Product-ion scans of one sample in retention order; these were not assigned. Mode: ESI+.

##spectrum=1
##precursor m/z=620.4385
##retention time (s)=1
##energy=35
m/z (Th),Abundance
89.0598,61
114.0131,15
133.0863,28
277.2172,25
459.9725,17
603.4133,36
620.4432,100

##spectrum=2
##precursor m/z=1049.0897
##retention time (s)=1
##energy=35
m/z (Th),Abundance
105.0005,43
105.9974,53
106.9685,51
166.8440,74
169.8814,74
205.9307,75
389.2318,79
620.6179,91
879.1556,100

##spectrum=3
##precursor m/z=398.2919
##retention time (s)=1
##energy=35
m/z (Th),Abundance
64.9388,5
65.0964,6
65.7764,6
89.2480,7
100.1900,7
103.1579,6
117.5874,6
173.4607,100
177.5460,6
293.8839,6

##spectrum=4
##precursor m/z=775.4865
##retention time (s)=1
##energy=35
m/z (Th),Abundance
88.9104,29
88.9888,31
89.0599,86
97.0930,36
102.9001,36
121.1128,45
133.0864,100
187.1201,61
288.0812,60
301.1397,76
404.7462,84

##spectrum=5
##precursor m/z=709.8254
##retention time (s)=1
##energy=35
m/z (Th),Abundance
82.0487,24
89.0605,100
133.0873,63
147.1634,31
201.9218,28
439.2055,34
589.5022,32
635.9640,33
664.4657,57
677.9301,32

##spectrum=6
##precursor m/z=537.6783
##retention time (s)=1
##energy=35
m/z (Th),Abundance
89.0598,100
133.0860,47
144.1907,62
177.7918,55
188.7935,54

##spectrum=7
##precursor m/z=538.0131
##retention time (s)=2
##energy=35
m/z (Th),Abundance
73.0286,54
86.9367,44
87.0444,44
89.0598,100
133.0865,44
177.1124,42
241.0075,38

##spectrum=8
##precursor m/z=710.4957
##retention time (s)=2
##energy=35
m/z (Th),Abundance
87.0447,43
89.0605,100
126.0883,45
131.9005,34
133.0868,78
285.9068,36
292.9127,38
386.4760,44
541.3418,39
594.1068,43
614.2990,38

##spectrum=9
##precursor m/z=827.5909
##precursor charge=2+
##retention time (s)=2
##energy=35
m/z (Th),Abundance
138.4268,17
144.8614,12
173.4543,47
173.4638,100
174.0019,13
178.9285,14
179.7758,14
214.5856,15
325.7108,18
354.9291,16
393.9790,17
459.8445,20
627.0473,17
732.9464,18
827.5864,34
980.3333,19
1134.8997,23
1440.3253,22
1609.1178,23
1636.4517,19

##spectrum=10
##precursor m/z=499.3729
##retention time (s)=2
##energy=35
m/z (Th),Abundance
76.0608,52
89.0595,67
114.0503,55
133.0862,100
225.9762,71
294.8799,87
355.0108,56
362.8667,73
366.9907,55

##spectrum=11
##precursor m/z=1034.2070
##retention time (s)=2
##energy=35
m/z (Th),Abundance
108.0174,46
117.0344,48
299.7339,73
333.2631,79
409.7101,87
436.2483,79
530.3627,74
764.4694,100

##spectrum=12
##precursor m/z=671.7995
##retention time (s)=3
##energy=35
m/z (Th),Abundance
83.9558,32
88.9118,32
89.0599,82
133.0860,100
169.1671,35
177.1128,70
233.1519,35
279.9850,34
379.3693,31
426.6705,36
452.2293,35
513.4002,36
588.2227,40

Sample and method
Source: Homo sapiens
Mass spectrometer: Obitrap ID-X Tribrid
Study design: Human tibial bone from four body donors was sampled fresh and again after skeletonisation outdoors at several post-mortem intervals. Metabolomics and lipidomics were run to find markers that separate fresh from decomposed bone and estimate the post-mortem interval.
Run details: material: tibial bone; clinical group: deceased body donor; method: reversed-phase C18, positive ESI, lipidomics; decomposition stage: Fresh; time: 2-10 days (fresh, pre-placement)
Title: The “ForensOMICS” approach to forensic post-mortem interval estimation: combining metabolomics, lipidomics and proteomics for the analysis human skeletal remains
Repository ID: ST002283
